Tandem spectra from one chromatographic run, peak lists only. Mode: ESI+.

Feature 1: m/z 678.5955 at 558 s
idx,m/z,Abund
1,283.2650,3
2,337.1051,41
3,338.1078,7
4,339.1106,3
5,365.1360,100
6,366.1396,24
7,367.1480,3
8,674.9703,2
9,675.4784,4
10,675.9888,3
11,676.6048,2

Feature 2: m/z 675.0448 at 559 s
idx,m/z,Abund
1,163.0814,2
2,173.1493,3
3,283.2608,4
4,333.2038,3
5,337.1039,33
6,338.1128,3
7,365.1356,100
8,366.1382,5
9,589.5250,3
10,670.9645,3
11,671.4756,4
12,671.9712,4
13,672.4879,5
14,673.5124,3

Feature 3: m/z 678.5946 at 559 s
idx,m/z,Abund
1,283.2606,2
2,337.1050,46
3,338.1061,8
4,339.1133,2
5,365.1359,100
6,366.1382,20
7,367.1425,3
8,674.9704,5
9,675.4720,3
10,675.9602,2

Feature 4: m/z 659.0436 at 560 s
idx,m/z,Abund
1,115.1117,24
2,173.1537,83
3,214.1540,18
4,231.1960,31
5,269.7191,28
6,289.2371,23
7,298.7378,18
8,328.2646,25
9,330.2383,17
10,385.8047,15
11,655.9960,100
12,656.5012,81
13,656.9993,47
14,657.4969,19

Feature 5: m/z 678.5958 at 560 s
idx,m/z,Abund
1,255.2315,3
2,337.1053,53
3,338.1096,10
4,339.1077,2
5,365.1364,100
6,366.1397,19
7,367.1438,3
8,674.9725,3
9,675.9746,3

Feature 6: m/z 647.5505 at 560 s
idx,m/z,Abund
1,115.1116,6
2,173.1514,10
3,175.1312,3
4,231.1931,4
5,233.1721,5
6,273.7030,3
7,291.2359,6
8,337.1044,100
9,338.1071,12
10,365.1438,3
11,391.3000,3
12,644.4586,3
13,644.4986,5
14,645.8049,4

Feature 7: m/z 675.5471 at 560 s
idx,m/z,Abund
1,173.1516,2
2,255.2303,2
3,283.2633,5
4,337.1051,37
5,338.1114,2
6,365.1362,100
7,365.2106,3
8,366.1378,8
9,670.0173,3
10,671.4709,2
11,672.5060,2

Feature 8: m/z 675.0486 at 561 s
idx,m/z,Abund
1,173.1528,3
2,283.2630,5
3,337.1047,42
4,337.2381,2
5,338.1109,3
6,365.1362,100
7,366.1374,6
8,395.3668,2
9,666.4641,3
10,669.1426,2
11,670.9745,4
12,671.4657,5
13,671.5197,3
14,672.4885,4

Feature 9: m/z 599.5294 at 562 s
idx,m/z,Abund
1,91.0564,5
2,107.0500,6
3,121.0993,8
4,195.1008,9
5,201.1261,5
6,261.1164,5
7,277.1802,7
8,295.1899,11
9,338.1041,7
10,365.1374,18
11,411.3631,100
12,412.3644,39
13,413.3698,6
14,567.4721,6

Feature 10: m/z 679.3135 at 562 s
idx,m/z,Abund
1,173.1526,4
2,231.1985,3
3,255.2330,3
4,283.2643,2
5,290.2397,2
6,301.2151,2
7,337.1053,47
8,338.1073,15
9,365.1359,100
10,366.1413,29
11,367.1413,5
12,663.4554,2
13,677.4549,2

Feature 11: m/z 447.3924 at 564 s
idx,m/z,Abund
1,132.1033,7
2,149.0228,100
3,150.0302,6
4,151.0217,7
5,167.0327,23
6,191.1374,6
7,192.9420,6
8,206.8942,6
9,219.1118,6
10,277.9206,6
11,309.2765,6
12,315.0513,7
13,365.1337,18
14,405.3560,8

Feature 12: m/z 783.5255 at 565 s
idx,m/z,Abund
1,117.0709,7
2,180.1886,8
3,243.9428,7
4,248.1811,7
5,255.2561,7
6,302.0639,7
7,305.1922,7
8,337.1067,100
9,338.1083,24
10,470.3195,7
11,669.4706,8
12,724.4995,9
13,780.2346,8
14,780.6422,8

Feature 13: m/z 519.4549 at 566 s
idx,m/z,Abund
1,105.0346,43
2,123.0792,48
3,131.0931,46
4,175.9599,54
5,203.1425,54
6,216.9192,54
7,263.1629,100
8,268.8827,57
9,278.2775,43
10,323.1562,43
11,337.1125,67
12,365.1353,59
13,377.2047,46
14,495.8286,43

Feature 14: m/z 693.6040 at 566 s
idx,m/z,Abund
1,115.1174,73
2,117.0892,90
3,173.1544,56
4,337.1045,97
5,354.0810,48
6,365.1330,58
7,381.1104,47
8,685.0115,56
9,686.0258,56
10,690.6085,42
11,691.0184,100
12,691.3559,60
13,691.5261,79
14,691.6123,50

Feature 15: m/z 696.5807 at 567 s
idx,m/z,Abund
1,117.0852,7
2,177.1063,7
3,269.7216,9
4,270.2242,7
5,309.2831,10
6,337.1034,13
7,365.1444,13
8,381.1095,10
9,383.2129,7
10,480.3851,8
11,693.5302,100
12,694.0369,59
13,694.5298,20
14,695.0348,15

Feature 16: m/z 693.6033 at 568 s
idx,m/z,Abund
1,115.1112,69
2,117.0914,44
3,173.1534,76
4,175.1364,39
5,233.1721,73
6,256.2340,45
7,299.2407,39
8,337.1014,43
9,381.1083,40
10,605.4742,40
11,685.0150,100
12,685.5170,78
13,687.9965,49
14,691.8576,60

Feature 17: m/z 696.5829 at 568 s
idx,m/z,Abund
1,117.0909,13
2,173.1537,18
3,231.1962,8
4,233.1744,10
5,327.7614,12
6,337.1051,7
7,381.1013,12
8,685.0082,11
9,685.5247,15
10,693.5308,100
11,694.0301,96
12,694.5320,56
13,694.6033,8
14,695.0394,25

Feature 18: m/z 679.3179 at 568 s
idx,m/z,Abund
1,173.1518,3
2,304.2207,2
3,337.1044,49
4,338.1078,11
5,339.1168,2
6,365.1364,100
7,366.1396,20
8,367.1355,5
9,675.5107,2

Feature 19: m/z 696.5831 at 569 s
idx,m/z,Abund
1,115.1117,6
2,117.0912,8
3,173.1539,12
4,231.1944,5
5,233.1735,3
6,272.2040,4
7,337.1060,4
8,685.0201,5
9,685.5165,7
10,687.4958,7
11,693.5323,100
12,694.0337,79
13,694.5342,43
14,695.0362,16

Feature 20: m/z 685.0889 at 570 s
idx,m/z,Abund
1,115.1112,50
2,173.1535,100
3,231.1932,92
4,233.1763,47
5,269.7210,46
6,289.2374,38
7,298.7403,50
8,327.7633,62
9,356.7775,38
10,365.1341,47
11,366.1369,33
12,367.1397,45
13,681.5042,45
14,682.1770,34

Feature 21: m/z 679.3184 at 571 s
idx,m/z,Abund
1,173.1501,2
2,233.1782,2
3,337.1037,48
4,338.1095,11
5,339.1104,2
6,365.1359,100
7,366.1403,22
8,367.1420,5

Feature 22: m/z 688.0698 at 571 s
idx,m/z,Abund
1,115.1117,30
2,117.0894,28
3,173.1528,85
4,231.1947,43
5,233.1740,37
6,241.2007,19
7,269.7156,19
8,272.2049,26
9,289.2380,18
10,301.2169,33
11,685.0163,54
12,685.5185,100
13,686.0178,52
14,686.5238,28

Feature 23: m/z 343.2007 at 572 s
idx,m/z,Abund
1,105.0338,41
2,106.0353,11
3,107.9667,8
4,135.0746,6
5,163.0746,100
6,164.0771,13
7,165.0752,7
8,181.9463,6
9,192.9448,7
10,223.1504,7
11,274.8815,7
12,289.2620,6
13,341.2511,6
14,341.2920,7

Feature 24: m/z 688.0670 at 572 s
idx,m/z,Abund
1,115.1133,39
2,117.0903,33
3,173.1526,71
4,174.1543,19
5,214.1562,23
6,231.1949,45
7,233.1755,26
8,243.1741,26
9,298.7403,22
10,327.7577,20
11,685.0146,91
12,685.5184,100
13,686.0167,24
14,686.5244,26

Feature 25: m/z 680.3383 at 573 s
idx,m/z,Abund
1,173.1538,3
2,337.1052,62
3,338.1075,9
4,339.1127,3
5,365.1359,100
6,366.1377,26
7,367.1414,5
8,678.5237,3

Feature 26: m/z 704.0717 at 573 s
idx,m/z,Abund
1,173.1498,3
2,175.1326,2
3,283.2605,4
4,309.2781,5
5,365.1357,100
6,366.1391,15
7,699.9967,2
8,700.4899,4
9,700.9985,2
10,702.1768,3
11,702.5181,4

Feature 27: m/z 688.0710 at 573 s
idx,m/z,Abund
1,115.1134,21
2,173.1538,60
3,174.1595,17
4,175.1344,16
5,231.1966,39
6,233.1748,21
7,243.1774,15
8,269.7180,22
9,270.2249,16
10,289.2386,15
11,685.0195,100
12,685.5234,67
13,686.0214,34
14,686.5190,15

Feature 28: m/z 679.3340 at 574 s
idx,m/z,Abund
1,243.1010,2
2,337.1059,54
3,338.1086,11
4,365.1362,100
5,366.1397,27
6,367.1441,4
7,677.5699,2

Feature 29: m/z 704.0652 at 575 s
idx,m/z,Abund
1,163.0748,3
2,309.2769,3
3,360.1769,2
4,365.1365,100
5,366.1401,19
6,699.9923,4
7,700.4995,3
8,700.9938,2
9,702.5183,4

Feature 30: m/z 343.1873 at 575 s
idx,m/z,Abund
1,104.9999,5
2,105.0337,29
3,106.0353,5
4,107.9665,4
5,119.0476,4
6,142.1193,4
7,163.0747,100
8,164.0776,11
9,175.9571,4
10,205.0796,4
11,307.1928,5
12,314.0572,4
13,325.2359,4
14,341.3981,4

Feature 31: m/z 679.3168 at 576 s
idx,m/z,Abund
1,337.1053,57
2,338.1072,13
3,339.1130,3
4,365.1365,100
5,366.1385,27
6,367.1437,7

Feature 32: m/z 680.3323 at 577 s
idx,m/z,Abund
1,173.1543,2
2,322.2062,2
3,337.1043,57
4,338.1070,15
5,339.1138,3
6,365.1364,100
7,366.1398,28
8,367.1420,3
9,571.7468,2
10,663.4709,3

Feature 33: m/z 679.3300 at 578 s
idx,m/z,Abund
1,337.1050,45
2,338.1074,8
3,365.1362,100
4,366.1382,22
5,367.1387,2

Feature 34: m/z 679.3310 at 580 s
idx,m/z,Abund
1,337.1057,48
2,338.1102,7
3,365.1364,100
4,366.1379,23
5,367.1383,3

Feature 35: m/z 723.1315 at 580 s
idx,m/z,Abund
1,115.1121,53
2,117.0916,66
3,133.0833,51
4,173.1527,51
5,175.1339,88
6,283.2665,100
7,381.1142,93
8,382.1152,46
9,720.5406,42
10,720.6271,66
11,720.8915,44
12,721.3207,87
13,721.4680,51
14,721.5353,53

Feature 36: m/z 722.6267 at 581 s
idx,m/z,Abund
1,115.1126,57
2,133.0866,29
3,157.1220,33
4,173.1544,43
5,174.1684,38
6,283.2625,100
7,337.1068,29
8,381.1122,50
9,719.4976,30
10,719.6200,40
11,719.8916,42
12,720.2040,68
13,720.5389,52
14,720.6299,68

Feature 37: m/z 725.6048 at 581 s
idx,m/z,Abund
1,115.1097,19
2,119.0889,10
3,173.1544,27
4,231.1960,12
5,337.1071,15
6,356.7853,11
7,381.1088,16
8,382.1153,10
9,714.0360,12
10,714.5514,12
11,722.5510,100
12,723.0514,91
13,723.5554,55
14,724.0588,14

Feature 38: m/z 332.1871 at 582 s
idx,m/z,Abund
1,91.0525,4
2,105.0335,32
3,107.9702,4
4,129.9891,3
5,141.1114,3
6,149.0608,100
7,150.0622,12
8,184.8881,4
9,191.0661,3
10,209.1161,4
11,268.1984,3
12,295.1985,4
13,317.0061,3
14,330.2136,3

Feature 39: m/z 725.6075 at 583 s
idx,m/z,Abund
1,115.1119,6
2,117.0909,4
3,173.1522,13
4,231.1933,6
5,269.7171,5
6,337.1073,6
7,381.1096,6
8,714.0346,6
9,714.5443,9
10,715.0433,4
11,722.5510,92
12,723.0526,100
13,723.5544,38
14,724.0549,18

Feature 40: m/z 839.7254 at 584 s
idx,m/z,Abund
1,115.0703,38
2,115.1101,75
3,117.0947,65
4,173.1528,100
5,175.1324,65
6,217.1708,40
7,227.1979,37
8,263.1621,37
9,347.3378,40
10,365.1459,37
11,599.4371,56
12,836.5986,37
13,837.6159,48
14,838.1356,48

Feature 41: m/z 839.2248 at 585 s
idx,m/z,Abund
1,115.1089,65
2,117.0921,89
3,173.1555,100
4,231.1903,41
5,233.1762,51
6,234.1895,41
7,283.2544,44
8,307.2496,51
9,369.3488,40
10,407.3057,78
11,835.7152,46
12,836.6208,43
13,837.5607,46
14,837.6279,76

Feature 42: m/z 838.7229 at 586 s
idx,m/z,Abund
1,115.0738,19
2,115.1095,37
3,117.0930,54
4,133.0879,22
5,173.1529,100
6,176.1472,26
7,232.1918,19
8,243.9506,18
9,309.2747,25
10,309.3083,22
11,451.2484,19
12,617.4208,22
13,835.7022,21
14,836.7348,19

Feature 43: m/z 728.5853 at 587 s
idx,m/z,Abund
1,117.0894,3
2,173.1535,10
3,214.1550,3
4,301.2243,4
5,369.2686,3
6,371.2362,3
7,487.3335,3
8,717.5251,3
9,724.9275,3
10,725.0303,75
11,725.5329,100
12,726.0330,54
13,726.5355,24
14,727.0295,8

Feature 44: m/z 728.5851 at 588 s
idx,m/z,Abund
1,115.1110,3
2,173.1528,10
3,174.1586,3
4,185.1358,3
5,231.1944,2
6,365.1432,3
7,717.0157,3
8,718.0438,3
9,724.5588,3
10,725.0287,53
11,725.5325,100
12,726.0330,64
13,726.5333,25
14,727.0378,9

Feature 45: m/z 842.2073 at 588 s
idx,m/z,Abund
1,115.1119,29
2,173.1549,63
3,231.1942,21
4,232.1948,19
5,347.2677,19
6,369.2750,23
7,427.3069,19
8,787.5830,18
9,838.6334,95
10,838.7922,18
11,839.1355,100
12,839.6448,99
13,840.1341,49
14,840.6465,34

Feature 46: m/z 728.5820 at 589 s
idx,m/z,Abund
1,115.1103,5
2,117.0907,3
3,173.1532,8
4,231.1975,3
5,272.1966,3
6,619.4349,3
7,716.5193,3
8,717.0173,3
9,717.5144,3
10,725.0299,65
11,725.5308,100
12,726.0342,54
13,726.5364,24
14,727.0306,6

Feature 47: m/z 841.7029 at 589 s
idx,m/z,Abund
1,115.1117,27
2,116.1147,9
3,117.0924,15
4,173.1548,38
5,231.1944,17
6,232.1940,10
7,233.1763,18
8,252.9618,10
9,301.2182,10
10,838.6357,100
11,839.1374,99
12,839.2908,10
13,839.6391,55
14,840.1595,26

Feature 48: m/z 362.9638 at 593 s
idx,m/z,Abund
1,105.0328,53
2,123.9410,11
3,128.9486,14
4,141.1186,11
5,154.9713,13
6,158.9636,18
7,163.0746,100
8,164.0800,48
9,165.0863,13
10,181.1215,11
11,243.0956,41
12,254.7295,14
13,331.8851,14
14,361.2024,17

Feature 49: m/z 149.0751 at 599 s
idx,m/z,Abund
1,105.0332,100
2,106.0389,21
3,110.0048,11
4,112.9552,26
5,121.0234,10
6,121.9526,10
7,126.9660,11
8,128.9478,16
9,129.0367,13
10,130.0062,18
11,130.9661,17
12,132.9665,11
13,140.9723,12
14,146.0283,12

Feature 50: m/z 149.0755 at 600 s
idx,m/z,Abund
1,96.9581,17
2,105.0329,100
3,105.0754,19
4,106.0375,23
5,115.9830,22
6,120.9818,18
7,121.9701,18
8,128.0156,17
9,130.0070,16
10,130.9676,17
11,131.0067,20
12,132.0037,18
13,140.9509,18
14,146.9547,19

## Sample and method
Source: Homo sapiens
Instrument: maXis
Material: skin swab
Title: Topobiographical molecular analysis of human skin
